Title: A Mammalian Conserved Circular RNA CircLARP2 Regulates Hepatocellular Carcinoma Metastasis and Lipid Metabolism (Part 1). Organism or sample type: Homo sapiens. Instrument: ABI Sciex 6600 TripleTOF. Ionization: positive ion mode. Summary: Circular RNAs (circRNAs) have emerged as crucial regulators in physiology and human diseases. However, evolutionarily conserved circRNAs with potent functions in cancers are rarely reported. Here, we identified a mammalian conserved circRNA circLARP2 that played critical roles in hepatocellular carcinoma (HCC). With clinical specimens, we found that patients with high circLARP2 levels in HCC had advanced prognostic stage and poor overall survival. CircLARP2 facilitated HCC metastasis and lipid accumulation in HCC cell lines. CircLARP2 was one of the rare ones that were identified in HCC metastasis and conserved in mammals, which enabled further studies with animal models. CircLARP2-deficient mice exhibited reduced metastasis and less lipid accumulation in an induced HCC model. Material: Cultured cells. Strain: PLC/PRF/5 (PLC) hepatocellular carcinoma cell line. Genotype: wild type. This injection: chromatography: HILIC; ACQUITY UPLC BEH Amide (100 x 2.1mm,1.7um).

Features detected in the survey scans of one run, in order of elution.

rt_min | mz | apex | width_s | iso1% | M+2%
8.59 | 205.083 | 2.2e3 | 5 | - | -
8.59 | 1169.936 | 2.2e3 | 3 | - | -
8.61 | 263.051 | 9.2e3 | 25 | - | -
8.61 | 258.108 | 6.7e3 | 4 | - | -
8.61 | 1023.814 | 5.3e3 | 3 | - | -
8.61 | 1169.777 | 4.0e3 | 3 | - | -
8.61 | 175.143 | 3.6e3 | 5 | - | -
8.61 | 428.100 | 3.6e3 | 7 | - | -
8.61 | 70.066 | 3.0e3 | 1 | - | -
8.61 | 476.274 | 2.6e3 | 4 | - | -
8.61 | 171.146 | 2.5e3 | 9 | - | -
8.62 | 194.115 | 2.3e3 | 16 | - | -
8.62 | 241.030 | 6.7e3 | 14 | - | -
8.62 | 74.095 | 4.5e3 | 9 | - | -
8.62 | 819.246 | 4.3e3 | 1 | - | -
8.63 | 203.149 | 9.9e3 | 16 | - | -
8.63 | 232.166 | 7.8e3 | 5 | - | -
8.63 | 298.092 | 7.2e3 | 3 | - | -
8.63 | 428.035 | 4.4e3 | 15 | - | -
8.63 | 264.047 | 4.3e3 | 12 | - | -
8.63 | 737.623 | 2.8e3 | 3 | - | -
8.64 | 361.241 | 2.7e3 | 9 | - | -
8.64 | 737.373 | 2.3e3 | 5 | - | -
8.66 | 952.188 | 1.7e4 | 4 | 33 | -
8.66 | 1072.087 | 1.5e4 | 5 | - | -
8.66 | 1073.837 | 6.7e3 | 3 | 60 | -
8.66 | 83.909 | 5.7e3 | 6 | - | -
8.66 | 612.623 | 3.5e3 | 4 | - | -
8.66 | 783.699 | 3.2e3 | 5 | - | -
8.66 | 1074.953 | 2.4e3 | 5 | 31 | -
8.67 | 859.570 | 1.9e4 | 3 | - | -
8.67 | 1074.205 | 1.8e4 | 5 | 81 | -
8.67 | 1074.081 | 1.8e4 | 5 | 76 | -
8.67 | 714.977 | 1.7e4 | 5 | - | -
8.67 | 716.560 | 1.6e4 | 5 | - | -
8.67 | 1074.340 | 1.6e4 | 6 | - | -
8.67 | 857.868 | 1.5e4 | 5 | - | -
8.67 | 954.740 | 1.4e4 | 5 | 146 | -
8.67 | 660.059 | 1.4e4 | 4 | - | -
8.67 | 955.290 | 1.2e4 | 6 | - | -
8.67 | 859.972 | 1.0e4 | 4 | - | -
8.67 | 659.670 | 9.9e3 | 6 | - | -
8.67 | 716.388 | 9.8e3 | 5 | - | -
8.67 | 716.308 | 7.9e3 | 4 | 150 | -
8.67 | 659.595 | 6.8e3 | 5 | - | -
8.67 | 957.635 | 5.2e3 | 4 | - | -
8.67 | 503.315 | 4.5e3 | 9 | 32 | -
8.67 | 783.432 | 3.6e3 | 4 | - | -
8.67 | 957.287 | 3.6e3 | 5 | - | -
8.67 | 661.283 | 3.1e3 | 4 | - | -
8.67 | 726.727 | 2.9e3 | 3 | - | -
8.67 | 1094.462 | 2.3e3 | 6 | - | -
8.67 | 129.103 | 2.2e3 | 5 | - | -
8.68 | 716.480 | 1.8e4 | 5 | - | -
8.68 | 859.774 | 1.8e4 | 5 | - | -
8.68 | 659.905 | 1.8e4 | 4 | - | -
8.68 | 781.618 | 1.8e4 | 5 | - | -
8.68 | 954.967 | 1.8e4 | 4 | - | -
8.68 | 779.251 | 1.7e4 | 5 | - | -
8.68 | 781.424 | 1.7e4 | 5 | - | -
8.68 | 954.855 | 1.6e4 | 5 | - | -
8.68 | 859.871 | 1.6e4 | 5 | - | -
8.68 | 781.699 | 1.5e4 | 5 | - | -
8.68 | 857.879 | 1.3e4 | 5 | - | -
8.68 | 859.381 | 1.1e4 | 5 | - | -
8.68 | 714.395 | 9.9e3 | 3 | - | -
8.68 | 780.072 | 9.9e3 | 4 | - | -
8.68 | 1073.964 | 9.0e3 | 6 | 167 | -
8.68 | 715.065 | 8.8e3 | 4 | - | -
8.68 | 1071.078 | 8.7e3 | 6 | - | -
8.68 | 781.888 | 8.5e3 | 4 | - | -
8.68 | 857.977 | 7.5e3 | 5 | - | -
8.68 | 1077.078 | 6.9e3 | 3 | - | -
8.68 | 861.972 | 6.5e3 | 4 | - | -
8.68 | 1072.328 | 6.3e3 | 5 | - | -
8.68 | 954.632 | 5.2e3 | 5 | 48 | -
8.68 | 859.269 | 4.7e3 | 5 | - | -
8.68 | 860.069 | 4.2e3 | 4 | - | -
8.68 | 1070.961 | 4.2e3 | 3 | - | -
8.68 | 861.576 | 4.2e3 | 3 | - | -
8.68 | 659.515 | 4.1e3 | 5 | - | -
8.68 | 718.226 | 3.2e3 | 3 | - | -
8.68 | 783.422 | 3.0e3 | 6 | - | -
8.68 | 972.742 | 2.6e3 | 3 | - | -
8.68 | 661.755 | 2.5e3 | 3 | - | -
8.68 | 1077.329 | 2.4e3 | 3 | - | -
8.68 | 952.077 | 2.3e3 | 5 | - | -
8.68 | 957.750 | 2.2e3 | 5 | - | -
8.69 | 781.519 | 1.7e4 | 5 | - | -
8.69 | 779.970 | 1.3e4 | 6 | - | -
8.69 | 955.304 | 1.2e4 | 7 | - | -
8.69 | 781.792 | 1.1e4 | 5 | - | -
8.69 | 953.185 | 1.0e4 | 5 | 5 | -
8.69 | 781.334 | 1.0e4 | 5 | - | -
8.69 | 857.071 | 9.9e3 | 5 | 67 | -
8.69 | 1071.092 | 9.4e3 | 5 | - | -
8.69 | 661.519 | 8.2e3 | 5 | - | -
8.69 | 661.595 | 7.8e3 | 3 | - | -
8.69 | 661.439 | 7.8e3 | 4 | - | -
8.69 | 612.702 | 7.2e3 | 6 | - | -
8.69 | 783.511 | 7.0e3 | 5 | - | -
8.69 | 612.760 | 6.5e3 | 3 | - | -
8.69 | 861.779 | 5.6e3 | 4 | - | -
8.69 | 661.679 | 5.4e3 | 3 | - | -
8.69 | 1074.830 | 5.2e3 | 5 | - | -
8.69 | 781.252 | 5.0e3 | 3 | - | -
8.69 | 716.232 | 4.9e3 | 5 | - | -
8.69 | 612.909 | 4.9e3 | 2 | - | -
8.69 | 614.407 | 4.4e3 | 3 | - | -
8.69 | 726.624 | 4.4e3 | 4 | - | -
8.69 | 957.403 | 4.3e3 | 5 | - | -
8.69 | 861.871 | 3.9e3 | 5 | - | -
8.69 | 715.146 | 3.7e3 | 5 | - | -
8.69 | 783.792 | 3.7e3 | 3 | - | -
8.69 | 817.187 | 3.5e3 | 3 | - | -
8.69 | 781.978 | 3.4e3 | 5 | - | -
8.69 | 783.601 | 3.2e3 | 4 | - | -
8.69 | 782.066 | 3.1e3 | 5 | - | -
8.69 | 1094.353 | 2.7e3 | 4 | - | -
8.69 | 957.185 | 2.6e3 | 5 | 186 | -
8.69 | 715.225 | 2.4e3 | 3 | - | -
8.69 | 714.319 | 2.4e3 | 5 | - | -
8.69 | 1077.201 | 2.3e3 | 5 | - | -
8.71 | 716.726 | 1.1e4 | 5 | - | -
8.71 | 661.369 | 6.3e3 | 5 | - | -
8.71 | 612.841 | 4.6e3 | 2 | - | -
8.71 | 861.763 | 4.6e3 | 5 | - | -
8.71 | 1076.706 | 4.1e3 | 3 | - | -
8.71 | 860.169 | 3.3e3 | 5 | - | -
8.71 | 572.181 | 3.2e3 | 6 | - | -
8.71 | 284.052 | 3.0e3 | 6 | - | -
8.71 | 718.482 | 2.6e3 | 3 | - | -
8.71 | 1094.596 | 2.3e3 | 3 | - | -
8.72 | 1076.831 | 4.5e3 | 5 | - | -
8.72 | 718.398 | 4.1e3 | 3 | - | -
8.73 | 779.167 | 4.4e3 | 3 | - | -
8.73 | 242.640 | 3.5e3 | 4 | - | -
8.74 | 326.012 | 3.1e3 | 17 | - | -
8.75 | 205.086 | 2.5e3 | 19 | - | -
8.75 | 279.158 | 2.4e3 | 4 | - | -
8.76 | 249.052 | 2.3e3 | 3 | - | -
8.78 | 130.085 | 1.1e4 | 20 | - | -
8.78 | 428.106 | 3.6e3 | 6 | - | -
8.78 | 233.171 | 2.2e3 | 3 | - | -
8.78 | 252.164 | 5.2e3 | 9 | - | -
8.79 | 348.068 | 4.7e3 | 22 | 29 | -
8.79 | 952.850 | 3.9e3 | 2 | - | -
8.79 | 659.825 | 2.4e3 | 2 | - | -
8.80 | 232.169 | 7.1e3 | 11 | - | -
8.80 | 355.151 | 4.4e3 | 9 | - | -
8.80 | 366.003 | 2.4e3 | 4 | - | -
8.80 | 582.200 | 2.2e3 | 2 | - | -
8.80 | 171.148 | 2.2e3 | 15 | - | -
8.81 | 780.790 | 3.6e3 | 2 | - | -
8.81 | 192.030 | 2.5e3 | 17 | - | -
8.82 | 405.005 | 2.8e3 | 9 | 20 | -
8.82 | 503.321 | 2.4e3 | 4 | - | -
8.82 | 858.673 | 2.3e3 | 3 | - | -
8.82 | 428.252 | 2.6e3 | 4 | - | -
8.83 | 298.188 | 7.6e3 | 3 | - | -
8.83 | 715.898 | 2.4e3 | 2 | - | -
8.85 | 170.092 | 1.5e4 | 22 | - | -
8.85 | 369.249 | 3.1e3 | 10 | 20 | -
8.85 | 252.160 | 2.3e3 | 3 | - | -
8.86 | 715.813 | 4.5e3 | 5 | - | -
8.86 | 858.975 | 4.0e3 | 2 | - | -
8.86 | 780.701 | 3.0e3 | 2 | - | -
8.86 | 249.055 | 2.6e3 | 7 | - | -
8.86 | 715.642 | 2.4e3 | 2 | 193 | -
8.86 | 779.432 | 2.4e3 | 3 | - | -
8.86 | 715.731 | 5.5e3 | 3 | - | -
8.86 | 780.977 | 4.4e3 | 2 | - | -
8.86 | 858.773 | 4.1e3 | 3 | - | -
8.86 | 660.822 | 3.9e3 | 2 | - | -
8.86 | 428.033 | 2.9e3 | 8 | - | -
8.86 | 442.577 | 2.2e3 | 3 | - | -
8.87 | 715.722 | 2.6e3 | 4 | 76 | -
8.87 | 189.137 | 2.4e3 | 2 | - | -
8.87 | 780.884 | 4.4e3 | 3 | - | -
8.87 | 264.050 | 4.4e3 | 9 | - | -
8.87 | 954.200 | 3.4e3 | 3 | - | -
8.87 | 222.028 | 3.0e3 | 4 | - | -
8.87 | 251.096 | 3.0e3 | 2 | - | -
8.87 | 670.866 | 2.7e3 | 3 | - | -
8.87 | 70.065 | 2.6e3 | 8 | - | -
8.87 | 246.179 | 2.5e3 | 5 | - | -
8.87 | 1073.206 | 2.4e3 | 2 | - | -
8.87 | 1073.337 | 2.2e3 | 2 | - | -
8.88 | 188.175 | 1.2e4 | 24 | 11 | -
8.88 | 428.104 | 2.9e3 | 9 | - | -
8.88 | 1073.097 | 2.6e3 | 1 | - | -
8.88 | 952.532 | 2.3e3 | 2 | - | -
8.89 | 660.988 | 4.4e3 | 2 | - | -
8.89 | 447.250 | 3.9e3 | 4 | 93 | -
8.89 | 335.936 | 2.2e3 | 2 | - | -
8.89 | 953.856 | 2.4e3 | 2 | - | -
8.90 | 343.146 | 1.1e4 | 3 | - | -
8.90 | 715.889 | 3.8e3 | 4 | - | -
8.90 | 241.032 | 3.6e3 | 2 | - | -
8.90 | 954.076 | 2.9e3 | 5 | - | -
